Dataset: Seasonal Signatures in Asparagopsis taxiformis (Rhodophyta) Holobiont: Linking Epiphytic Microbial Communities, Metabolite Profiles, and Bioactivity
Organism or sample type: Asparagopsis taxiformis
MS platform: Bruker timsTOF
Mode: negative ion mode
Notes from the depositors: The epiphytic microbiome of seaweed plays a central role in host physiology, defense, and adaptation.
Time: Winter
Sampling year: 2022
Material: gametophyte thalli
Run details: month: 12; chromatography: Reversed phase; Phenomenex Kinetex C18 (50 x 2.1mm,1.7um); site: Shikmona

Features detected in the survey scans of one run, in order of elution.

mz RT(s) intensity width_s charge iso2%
448.645 322 1.8e4 7 - -
450.643 322 1.5e4 7 - -
446.647 322 1.2e4 7 - -
452.640 322 5.7e3 7 - -
418.200 326 7.8e4 9 1 4
440.182 326 5.3e3 9 1 -
157.124 327 1.4e4 9 - -
504.662 327 6.0e3 8 - -
506.660 327 5.3e3 8 - -
209.086 328 5.9e3 9 - -
293.176 330 1.1e5 6 1 3
236.106 330 3.8e4 8 1 -
221.155 330 2.3e4 6 1 -
315.158 330 6.2e3 6 - -
220.147 330 5.4e3 8 - -
277.181 333 2.8e4 7 1 -
492.594 333 1.6e4 7 - -
494.592 333 1.4e4 7 - -
309.171 333 8.9e3 13 1 -
490.596 333 7.6e3 7 - -
496.590 333 6.7e3 7 - -
333.208 335 1.5e4 10 1 -
221.086 336 8.1e3 11 - -
228.932 340 8.2e3 189 - -
334.897 342 5.9e3 169 - -
540.581 346 5.2e4 8 1 66
538.583 346 3.8e4 8 1 -
536.585 346 1.1e4 8 - -
544.577 346 1.0e4 7 - -
313.120 347 8.7e3 8 1 -
626.647 349 8.3e3 22 1 -
335.223 349 6.8e3 10 - -
624.649 352 8.8e3 22 1 -
206.950 353 7.1e3 189 - -
188.940 358 1.5e4 196 - -
227.104 361 1.3e5 7 1 -
195.139 361 1.2e4 7 - -
301.177 361 6.0e3 7 - -
171.139 362 6.6e3 8 - -
393.232 363 4.8e3 7 - -
528.553 364 1.4e4 6 - -
526.555 364 1.3e4 6 - -
530.551 364 1.0e4 6 - -
368.718 365 6.4e3 6 - -
366.720 365 4.8e3 6 - -
277.181 369 2.3e5 7 1 2
412.668 369 8.4e3 10 - -
122.968 369 6.7e3 193 - -
414.666 369 6.6e3 9 - -
410.670 369 5.4e3 10 - -
294.904 369 5.3e3 173 - -
572.503 374 4.5e5 7 1 72
570.505 374 3.6e5 7 1 -
318.744 374 2.0e5 7 1 96
568.507 374 1.4e5 7 1 -
576.499 374 1.3e5 7 1 17
316.746 374 7.1e4 7 - -
322.740 374 6.2e4 7 - -
250.754 374 3.6e4 7 - -
252.752 374 3.1e4 9 - -
566.509 374 2.1e4 7 - -
240.833 374 1.1e4 7 - -
248.756 374 1.1e4 10 - -
254.750 374 9.3e3 7 - -
238.835 374 6.0e3 7 - -
242.831 374 5.6e3 7 - -
612.496 374 5.6e3 7 - -
206.155 374 5.3e3 7 - -
182.825 374 4.9e3 22 - -
656.487 374 4.8e3 7 - -
235.122 377 2.0e4 7 1 -
221.155 377 1.4e4 7 - -
292.192 378 5.3e3 7 - -
456.640 379 1.4e4 6 - -
524.549 379 1.2e4 6 - -
522.551 379 1.1e4 6 - -
458.638 379 9.8e3 6 - -
454.642 379 9.8e3 6 - -
520.552 379 5.4e3 6 - -
269.213 379 4.8e3 10 - -
223.028 382 1.3e4 7 1 -
239.060 382 5.3e3 7 - -
317.213 396 2.2e4 12 1 -
145.051 398 5.9e3 6 - -
527.254 398 4.6e3 6 - -
425.158 398 4.6e3 7 - -
771.340 398 4.5e3 5 - -
445.187 399 4.4e4 6 1 6
297.154 399 1.8e4 10 1 -
265.148 401 2.1e5 6 1 4
305.141 402 7.6e3 7 - -
295.229 405 1.1e4 8 1 -
269.213 407 9.1e3 11 1 -
291.200 407 8.3e3 11 - -
323.223 410 1.4e4 7 1 -
211.134 410 5.6e3 7 - -
395.245 411 4.7e3 6 - -
594.965 412 6.0e3 7 - -
247.171 414 3.8e4 7 1 -
293.213 416 1.1e4 9 1 -
485.276 416 1.0e4 10 1 -
545.298 416 6.8e3 12 1 -
309.175 418 1.2e5 6 1 45
319.228 418 1.4e4 15 1 -
349.167 418 6.0e3 6 - -
321.003 418 4.5e3 5 - -
305.216 420 6.0e3 15 - -
199.171 422 5.6e4 6 1 -
317.213 422 1.1e4 14 1 -
337.984 423 7.6e4 6 2 -
338.982 423 6.9e4 6 2 -
336.985 423 3.8e4 6 2 -
698.955 423 3.6e4 6 1 84
339.981 423 3.3e4 6 2 -
597.016 423 2.5e4 6 1 80
696.958 423 1.7e4 6 1 -
565.035 423 1.7e4 8 - -
702.950 423 1.5e4 6 - -
563.038 423 1.5e4 8 - -
595.020 423 1.2e4 6 - -
567.032 423 1.1e4 8 - -
640.997 423 1.0e4 6 - -
340.980 423 9.6e3 6 - -
601.011 423 9.3e3 6 - -
642.994 423 8.7e3 6 - -
319.995 423 8.7e3 5 - -
638.999 423 6.5e3 6 - -
676.972 423 6.0e3 6 - -
320.994 423 5.4e3 6 - -
678.971 423 5.3e3 6 - -
561.040 423 5.3e3 6 - -
704.946 423 5.0e3 6 - -
318.997 423 4.7e3 6 - -
555.285 425 4.1e4 10 1 9
297.244 425 1.7e4 14 1 -
577.267 425 5.6e3 10 - -
353.201 427 5.4e4 6 1 6
470.725 427 6.7e3 9 - -
325.185 429 6.1e4 9 1 5
467.107 429 5.3e3 13 - -
353.234 429 5.2e3 8 - -
397.227 431 2.8e4 7 1 -
487.292 431 9.9e3 10 1 -
511.292 431 7.7e3 11 1 -
547.313 431 7.4e3 12 1 -
445.125 431 6.6e3 14 1 -
321.244 431 5.6e3 13 - -
571.313 431 5.2e3 12 - -
293.180 433 1.8e5 6 1 5
333.172 433 6.9e3 6 - -
421.227 435 5.1e4 5 1 6
295.228 435 1.5e4 11 1 -
441.253 435 1.0e4 7 - -
435.276 435 1.0e4 10 1 -
335.223 435 8.3e3 7 - -
249.186 436 6.4e4 6 1 -
459.276 436 8.1e3 9 1 -
485.279 436 4.8e3 7 - -
563.055 437 4.6e3 6 - -
299.260 439 4.4e3 10 - -
653.322 439 4.4e3 5 - -
319.229 441 7.9e3 19 1 -
225.186 444 8.5e3 10 - -
653.377 444 5.4e3 6 1 -
339.201 445 4.5e4 9 1 6
323.260 445 7.3e3 9 1 -
331.229 448 9.6e3 12 1 15
595.046 450 2.4e4 7 1 73
593.048 450 1.4e4 7 1 -
599.040 450 6.1e3 7 - -
537.307 450 4.7e3 12 1 -
337.206 451 8.2e4 7 1 -
351.254 451 1.5e4 7 1 -
213.186 451 1.4e4 7 - -
461.291 451 8.4e3 10 1 28
437.291 451 7.2e3 10 - -
485.290 451 5.6e3 9 1 -
489.307 453 1.3e4 7 1 -
549.329 453 1.0e4 7 - -
705.353 453 6.1e3 7 - -
719.368 455 6.3e3 8 1 -
337.239 456 6.4e3 15 1 -
569.623 456 6.0e3 17 - -
275.202 457 3.9e4 6 1 -
381.232 459 3.9e4 5 1 -
473.283 459 1.8e4 7 1 -
321.244 460 7.5e3 9 1 -
251.202 461 9.5e4 8 1 2
297.244 461 2.5e4 10 1 -
425.258 463 1.8e4 7 1 -
321.211 464 1.6e4 5 1 -
299.202 465 9.6e4 6 1 -
623.417 465 6.3e3 6 - -
469.284 467 7.3e3 6 - -
368.317 467 7.0e3 5 - -
289.010 468 6.3e3 6 - -
447.175 470 5.8e3 6 - -
333.243 470 5.6e3 16 1 -
449.173 470 5.6e3 6 - -
239.202 471 1.6e4 10 1 -
565.071 471 5.5e3 8 - -
233.155 473 1.2e4 6 - -
255.233 474 4.9e4 13 1 -
694.935 474 7.6e3 5 - -
439.306 474 5.4e3 10 - -
692.938 474 5.3e3 5 - -
696.932 474 4.5e3 5 - -
381.265 475 5.0e3 7 - -
301.218 478 1.1e6 8 1 3
257.228 478 5.2e4 8 1 -
323.200 478 8.8e3 8 - -
203.181 478 6.9e3 7 - -
227.202 479 3.0e6 7 1 1
599.031 479 1.3e4 7 - -
557.497 479 1.2e4 8 1 -
601.028 479 1.0e4 7 - -
597.034 479 6.6e3 7 - -
309.205 479 4.9e3 7 - -
887.482 479 4.6e3 14 1 -
491.323 481 7.1e4 7 1 6
551.344 481 6.5e4 7 1 6
527.300 481 1.1e4 7 1 -
513.305 481 1.0e4 7 - -
537.329 481 1.0e4 7 1 -
459.315 481 1.0e4 8 1 -
253.218 483 4.2e4 8 1 -
579.050 483 9.6e3 5 - -
581.048 483 7.1e3 5 - -
577.053 483 5.7e3 5 - -
395.281 483 5.4e3 12 - -
623.321 484 4.5e3 6 - -
277.218 486 9.0e4 9 1 2
265.218 487 5.0e3 10 - -
250.145 487 4.6e3 4 - -
871.488 489 1.2e4 7 1 22
449.222 490 3.4e4 6 2 -
461.331 490 1.4e4 8 1 -
517.339 491 5.1e3 11 - -
577.360 491 5.1e3 12 - -
597.016 493 3.2e4 6 1 88
601.011 493 1.2e4 5 - -
595.019 494 1.3e4 6 - -
666.060 494 1.1e4 5 1 -
253.218 496 1.3e6 8 1 2
583.513 496 9.7e3 9 1 14
559.422 496 5.2e3 11 1 -
205.160 497 2.1e5 7 1 1
311.259 497 6.4e3 11 - -
449.331 499 1.5e4 5 1 -
126.905 502 2.7e5 200 - -
291.197 502 1.6e4 6 - -
281.249 502 1.3e4 16 1 -
456.230 502 9.4e3 6 2 -
477.204 503 6.0e3 6 - -
475.207 503 4.9e3 8 - -
303.233 506 1.1e6 6 1 3
259.243 506 1.2e4 6 - -
475.346 507 7.4e3 8 1 -
241.217 508 3.1e5 8 1 1
722.912 510 6.1e3 5 - -
724.910 510 4.6e3 5 - -
353.306 511 3.1e4 8 1 -
463.289 511 1.6e4 6 1 -
768.955 511 7.6e3 6 - -
770.952 511 6.8e3 6 - -
414.906 511 4.6e3 7 - -
279.233 513 3.5e5 7 1 -
477.305 513 3.9e4 6 1 -
489.363 515 7.5e3 7 - -
475.207 517 1.1e4 13 - -
477.205 517 1.0e4 13 - -
329.249 518 4.4e4 7 1 -
509.331 518 5.7e3 10 - -
439.307 521 1.1e4 11 1 -
477.305 522 1.4e5 7 1 8
484.306 522 8.5e3 6 - -
267.233 524 7.2e4 12 1 -
465.305 524 6.5e4 6 1 -
305.198 525 6.4e4 45 1 -
351.291 525 1.5e4 8 1 -
412.343 525 1.4e4 8 - -
352.322 525 1.2e4 8 - -
856.497 525 8.0e3 29 - -
351.203 525 4.9e3 26 1 -
690.283 529 7.8e3 56 - -
534.302 529 6.2e3 7 - -
305.249 530 1.9e5 8 1 3
403.289 530 5.7e3 7 - -
428.338 530 4.9e3 8 - -
479.320 532 1.8e5 7 1 8
491.320 532 6.8e4 12 1 -
701.412 532 1.7e4 7 1 -
641.391 532 6.5e3 7 - -
687.397 532 5.0e3 7 - -
672.488 534 1.4e4 16 1 16
255.942 536 1.0e4 7 - -
255.822 536 9.5e3 9 2 -
255.813 536 9.5e3 9 - -
715.427 536 9.0e3 9 1 -
439.172 536 9.0e3 11 - -
256.118 536 7.8e3 7 - -
255.902 536 7.8e3 7 - -
295.226 536 5.2e3 7 - -
672.294 536 4.8e3 21 1 -
935.418 536 4.5e3 19 1 106
255.233 537 1.5e7 7 1 2
585.529 537 1.3e5 9 1 11
785.452 537 6.6e4 6 1 15
511.473 537 3.3e4 7 1 -
255.469 537 2.8e4 7 - -
255.689 537 2.6e4 7 - -
255.702 537 2.3e4 7 - -
561.438 537 2.2e4 9 1 17
533.455 537 2.1e4 7 - -
729.626 537 1.7e4 9 1 28
255.551 537 1.5e4 7 - -
255.657 537 1.4e4 7 - -
255.610 537 1.3e4 9 - -
323.221 537 1.2e4 9 1 -
663.505 537 1.2e4 9 1 16
337.236 537 1.1e4 7 - -
293.249 537 1.0e4 9 - -
255.794 537 9.3e3 7 - -
255.833 537 9.2e3 7 - -
896.543 537 9.2e3 7 1 -
255.754 537 8.4e3 7 - -
255.893 537 8.4e3 7 - -
256.006 537 8.2e3 7 - -
256.145 537 8.0e3 9 - -
621.405 537 7.5e3 9 1 -
345.072 537 7.0e3 7 - -
658.278 537 5.4e3 21 1 -
686.504 539 2.5e4 9 1 14
549.384 539 1.6e4 7 1 -
743.459 539 1.4e4 6 - -
590.447 539 1.3e4 7 - -
255.680 539 7.4e3 9 - -
256.084 539 4.5e3 9 - -
355.322 541 5.3e4 9 1 -
855.493 541 1.6e4 29 - -
493.336 543 2.0e5 7 1 -
329.289 543 5.9e4 81 1 -
761.452 543 1.3e4 9 1 -
811.467 545 1.7e4 9 1 -
303.233 547 1.1e5 9 1 -
331.265 547 2.2e4 9 1 -
651.448 547 1.5e4 9 1 -
505.393 547 7.1e3 6 - -
633.529 547 4.6e3 9 - -
637.432 547 4.4e3 9 - -
281.249 549 4.4e6 9 1 2
611.544 549 6.5e4 9 1 14
443.242 549 2.7e4 66 1 44
409.265 549 9.9e3 70 - -
755.641 549 9.5e3 11 1 24
587.453 549 7.3e3 9 1 -
331.057 549 5.9e3 9 - -
689.522 549 5.4e3 7 1 -
349.237 549 5.3e3 7 - -
640.462 549 4.6e3 19 1 -
799.465 549 4.6e3 7 - -
281.725 549 4.5e3 7 - -
655.422 550 7.1e4 7 1 -
563.399 550 2.1e4 9 1 -
604.462 550 2.0e4 6 1 -
691.398 550 1.3e4 7 - -
983.405 550 5.4e3 19 - -
787.467 552 2.5e4 8 1 16
604.426 552 1.9e4 9 1 -
295.265 552 1.6e4 17 - -
461.363 552 1.3e4 6 1 -
737.452 554 2.4e5 8 1 -
869.510 554 1.0e4 11 1 20
570.420 554 5.4e3 9 - -
695.312 556 2.5e4 6 1 -
681.297 556 1.1e4 6 - -
499.364 556 4.8e3 8 - -
763.467 558 1.4e5 8 1 15
616.426 558 8.8e3 9 1 -
654.478 560 1.7e5 8 1 11
813.483 560 9.6e4 8 1 16
415.307 560 4.5e4 8 1 -
596.436 560 3.8e4 8 1 10
686.504 560 2.8e4 8 1 -
577.415 560 1.6e4 11 1 -
401.291 560 1.2e4 8 - -
843.393 560 4.5e3 9 - -
307.265 562 2.8e5 8 1 3
407.266 562 9.5e4 66 1 -
467.287 562 3.1e4 56 1 14
574.450 562 7.0e3 8 1 -
789.482 564 4.7e4 8 1 17
589.415 564 2.0e4 9 1 -
839.498 566 4.8e5 9 1 18
269.249 566 3.0e5 17 1 2
751.467 566 1.2e4 8 - -
599.544 566 1.0e4 15 1 -
618.442 566 8.0e3 8 1 -
700.519 567 4.7e4 13 1 14
453.271 569 2.1e4 38 1 -
